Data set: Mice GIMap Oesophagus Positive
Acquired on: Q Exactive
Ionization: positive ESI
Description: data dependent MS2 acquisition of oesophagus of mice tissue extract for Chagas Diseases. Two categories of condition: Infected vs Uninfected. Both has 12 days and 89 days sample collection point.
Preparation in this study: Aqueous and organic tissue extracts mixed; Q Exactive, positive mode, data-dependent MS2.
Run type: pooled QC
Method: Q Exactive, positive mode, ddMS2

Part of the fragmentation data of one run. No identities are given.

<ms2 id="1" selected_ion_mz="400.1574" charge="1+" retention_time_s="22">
<MZ>90.0550 132.0768 137.0458</MZ>
<h>28.69 100.00 10.27</h>
</ms2>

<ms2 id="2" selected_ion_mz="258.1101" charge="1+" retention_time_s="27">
<MZ>60.0811 70.0652 72.0808 84.0443 84.0809 86.0965 98.9842 104.1071 112.0504 124.9999 184.0735 234.9722 258.1103</MZ>
<h>7.67 8.84 3.67 2.95 4.04 19.86 2.88 100.00 2.39 19.12 8.47 3.97 26.66</h>
</ms2>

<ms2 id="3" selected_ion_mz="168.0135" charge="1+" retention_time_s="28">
<MZ>80.9451 84.9597 98.9556 105.9630 112.9712 116.9662 126.9868 130.9819 142.9821 144.9975 149.9403 149.9528 168.0133</MZ>
<h>5.53 5.39 4.71 19.18 11.06 18.44 8.93 77.78 2.46 100.00 2.01 2.22 2.54</h>
</ms2>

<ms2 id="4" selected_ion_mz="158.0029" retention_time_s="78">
<MZ>54.9472 60.9867 70.9419 78.9971 80.9451 88.9524 95.0855 97.0076 102.0914 106.9920 111.9683 113.9637 116.9667 125.0025 128.9711 129.9787 139.9634 139.9818</MZ>
<h>10.44 3.38 15.92 40.48 2.32 8.16 3.74 46.46 3.60 100.00 48.58 2.22 2.84 61.72 2.09 5.22 5.45 3.63</h>
</ms2>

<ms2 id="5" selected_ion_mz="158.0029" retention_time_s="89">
<MZ>54.9473 60.9866 70.9419 78.9971 80.9450 88.9524 95.0856 97.0077 102.0915 106.9920 111.9684 116.9669 125.0025 128.9711 129.9788 130.0081 139.9634 139.9819</MZ>
<h>10.18 4.54 15.48 41.67 2.00 7.48 3.82 47.88 3.49 100.00 46.85 3.21 64.70 2.12 5.96 2.64 5.12 3.32</h>
</ms2>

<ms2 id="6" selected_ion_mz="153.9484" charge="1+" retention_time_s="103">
<MZ>68.9428 71.9402 80.9450 98.9556 109.9586 112.9722 116.9662 130.9818 135.9455</MZ>
<h>2.25 4.43 5.26 4.45 18.52 9.74 18.30 100.00 3.16</h>
</ms2>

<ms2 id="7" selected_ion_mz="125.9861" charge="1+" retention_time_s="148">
<MZ>80.0493 84.0444 84.9268 84.9376 84.9597 98.0601 102.9481 102.9703 125.9859</MZ>
<h>4.26 4.66 4.08 4.79 100.00 6.25 7.26 6.89 5.10</h>
</ms2>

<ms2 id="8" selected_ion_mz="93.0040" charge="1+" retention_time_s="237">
<MZ>52.0184 66.0339 67.9330 91.0543</MZ>
<h>12.49 100.00 11.77 25.88</h>
</ms2>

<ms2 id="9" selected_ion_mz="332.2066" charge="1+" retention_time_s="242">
<MZ>58.0654 91.0542 113.0596 240.2685</MZ>
<h>35.54 100.00 7.71 26.45</h>
</ms2>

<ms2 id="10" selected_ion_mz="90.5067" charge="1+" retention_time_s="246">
<MZ>58.0290 59.0369 72.0444 72.0809</MZ>
<h>31.45 6.62 49.77 100.00</h>
</ms2>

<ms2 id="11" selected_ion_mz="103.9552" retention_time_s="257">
<MZ>58.0653 59.9931 60.0810 62.9293</MZ>
<h>6.49 2.83 100.00 46.96</h>
</ms2>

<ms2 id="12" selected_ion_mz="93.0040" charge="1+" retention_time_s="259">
<MZ>52.0185 66.0340</MZ>
<h>9.03 100.00</h>
</ms2>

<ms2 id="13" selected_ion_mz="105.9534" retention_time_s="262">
<MZ>60.9520 64.9274 79.0293</MZ>
<h>4.87 100.00 7.67</h>
</ms2>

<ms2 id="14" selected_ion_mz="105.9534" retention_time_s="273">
<MZ>64.9275 79.0290 79.0541</MZ>
<h>100.00 19.09 6.02</h>
</ms2>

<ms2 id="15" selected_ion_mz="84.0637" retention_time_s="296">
<MZ>56.0498 57.0532 67.0292 67.0543 84.0638</MZ>
<h>60.01 100.00 4.55 3.54 87.40</h>
</ms2>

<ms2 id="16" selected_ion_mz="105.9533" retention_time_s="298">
<MZ>64.9275 79.0288</MZ>
<h>100.00 9.36</h>
</ms2>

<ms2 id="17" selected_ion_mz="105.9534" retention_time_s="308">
<MZ>64.9275 65.0924 79.0289 90.1052</MZ>
<h>100.00 5.54 14.84 5.58</h>
</ms2>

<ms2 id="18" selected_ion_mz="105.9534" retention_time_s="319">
<MZ>64.9275 79.0293</MZ>
<h>100.00 12.45</h>
</ms2>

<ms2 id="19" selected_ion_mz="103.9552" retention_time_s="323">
<MZ>58.0655 60.0811 62.9294</MZ>
<h>10.92 100.00 49.30</h>
</ms2>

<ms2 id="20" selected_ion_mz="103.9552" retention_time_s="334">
<MZ>58.0654 60.0811 62.9293</MZ>
<h>7.19 100.00 78.45</h>
</ms2>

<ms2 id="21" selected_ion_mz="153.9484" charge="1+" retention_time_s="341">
<MZ>68.9428 71.9403 80.9954 89.0019 90.0007 92.0057 98.0072 99.0060 101.0111 109.9587 112.0179 112.9666 113.0166 117.9595 118.9597 119.9571 135.9702 137.9677</MZ>
<h>12.61 54.25 15.48 46.34 89.99 18.07 8.89 16.61 65.04 27.25 40.19 48.02 100.00 26.44 9.39 40.75 10.75 18.73</h>
</ms2>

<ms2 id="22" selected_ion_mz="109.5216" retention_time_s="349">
<MZ>72.9371 77.9988 87.0040 90.9475 96.0093</MZ>
<h>6.65 34.86 100.00 4.25 4.45</h>
</ms2>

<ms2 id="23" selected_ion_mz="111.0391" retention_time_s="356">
<MZ>77.9988 78.9991 87.0042 88.0042 97.0097 99.0134 100.0112</MZ>
<h>6.25 10.09 18.88 100.00 31.01 7.65 2.53</h>
</ms2>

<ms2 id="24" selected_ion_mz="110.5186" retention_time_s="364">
<MZ>72.9370 77.9988 87.0040 88.0042 90.9475 96.0091 97.0094 99.0133</MZ>
<h>13.04 29.59 100.00 16.09 6.95 5.98 5.10 2.52</h>
</ms2>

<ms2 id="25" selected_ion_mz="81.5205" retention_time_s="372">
<MZ>53.0389 54.0340 59.0832 79.0543</MZ>
<h>13.58 12.75 6.13 100.00</h>
</ms2>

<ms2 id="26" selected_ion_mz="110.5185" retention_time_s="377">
<MZ>72.9371 77.9988 87.0041 88.0042 96.0093 97.0096</MZ>
<h>7.92 36.13 100.00 26.12 4.70 5.85</h>
</ms2>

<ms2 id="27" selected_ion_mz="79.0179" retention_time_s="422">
<MZ>53.0389 56.9651 58.5048 61.0109 63.9979 67.5101 76.5152 79.0214</MZ>
<h>5.08 100.00 24.45 5.91 16.66 22.46 6.07 26.61</h>
</ms2>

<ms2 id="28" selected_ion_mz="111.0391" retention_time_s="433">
<MZ>55.0181 55.0546 56.9651 77.9987 78.9988 79.0180 83.0493 83.0603 87.0040 88.0042 97.0095 98.9612</MZ>
<h>2.02 5.04 2.69 2.27 8.14 2.03 2.86 4.44 4.98 100.00 28.27 2.05</h>
</ms2>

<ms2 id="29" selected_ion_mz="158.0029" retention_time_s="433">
<MZ>54.9472 60.9867 70.9418 78.9970 80.9450 88.9524 95.0856 97.0076 102.0913 106.9919 111.9683 116.9669 125.0025 129.9787 130.0079 139.9634 139.9819</MZ>
<h>8.83 3.76 14.37 42.02 3.31 7.40 3.18 46.56 3.45 100.00 45.14 4.73 62.60 5.37 2.58 4.66 6.27</h>
</ms2>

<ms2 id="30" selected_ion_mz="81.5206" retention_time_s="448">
<MZ>53.0390 56.9651 79.0180 79.0543</MZ>
<h>14.05 100.00 2.50 56.20</h>
</ms2>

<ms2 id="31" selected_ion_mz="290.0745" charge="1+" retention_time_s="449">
<MZ>84.9597 121.9122 125.9975 139.9225 150.9925 151.1231 163.0178 166.9701 174.9003 192.9113 203.8839 230.8903 248.9012 265.0435 266.8727 267.0587 277.0536 290.0744</MZ>
<h>37.84 6.83 25.44 15.71 19.73 19.91 20.79 7.71 22.22 19.21 4.22 4.57 36.33 22.72 7.14 100.00 4.95 28.49</h>
</ms2>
